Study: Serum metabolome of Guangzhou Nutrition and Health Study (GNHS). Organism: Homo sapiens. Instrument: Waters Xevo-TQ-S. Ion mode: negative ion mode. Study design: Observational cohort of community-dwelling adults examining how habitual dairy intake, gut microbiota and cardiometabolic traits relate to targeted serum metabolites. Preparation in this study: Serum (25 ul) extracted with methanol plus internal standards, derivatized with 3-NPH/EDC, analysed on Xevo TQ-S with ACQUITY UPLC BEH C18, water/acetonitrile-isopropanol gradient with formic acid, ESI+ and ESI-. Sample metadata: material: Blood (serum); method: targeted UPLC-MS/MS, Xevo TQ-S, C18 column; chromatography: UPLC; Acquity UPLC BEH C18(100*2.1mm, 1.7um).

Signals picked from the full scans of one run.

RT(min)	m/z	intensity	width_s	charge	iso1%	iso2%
11.01	514.100	9.2e5	2	-	-	-
11.05	514.100	2.3e6	3	-	-	-
11.10	514.100	2.5e5	1	-	-	-
11.10	332.100	5.7e3	2	-	-	-
11.14	526.100	2.1e5	2	-	-	-
11.14	514.100	1.8e5	2	-	-	-
11.15	332.100	3.2e3	2	-	-	-
11.19	334.200	6.9e3	2	-	-	-
11.20	514.100	1.9e5	6	-	-	-
11.25	510.100	1.4e4	1	-	-	-
11.26	320.100	2.5e4	1	-	-	-
11.34	334.200	8.5e3	1	-	-	-
11.35	332.100	1.6e5	3	-	-	-
11.36	567.000	4.9e3	1	-	-	-
11.38	323.100	2.1e5	2	-	-	-
11.39	320.100	2.1e4	3	-	-	-
11.39	434.270	5.2e3	1	-	-	-
11.40	432.100	5.7e4	3	-	-	-
11.44	514.100	2.5e5	1	-	-	-
11.45	320.100	6.2e3	1	-	-	-
11.46	334.200	1.0e4	1	-	-	-
11.48	432.100	3.3e4	2	-	-	-
11.49	514.100	1.5e5	4	-	-	-
11.49	323.100	5.1e3	1	-	-	-
11.50	332.100	8.5e4	3	-	-	-
11.52	334.200	1.5e4	2	-	-	-
11.55	334.200	8.9e3	1	-	-	-
11.56	323.100	8.7e3	1	-	-	-
11.56	346.200	4.6e3	1	-	-	-
11.58	514.100	1.7e5	1	-	-	-
11.58	334.200	8.5e3	2	-	-	-
11.59	432.100	2.0e4	1	-	-	-
11.63	514.100	7.1e3	1	-	-	-
11.67	514.100	1.6e4	1	-	-	-
11.67	434.270	3.3e4	3	-	-	-
11.67	432.100	2.8e4	2	-	-	-
11.68	346.200	7.6e4	2	-	-	-
11.70	337.200	1.7e5	2	-	-	-
11.71	514.100	2.2e6	2	-	-	-
11.72	334.200	1.3e6	2	-	-	-
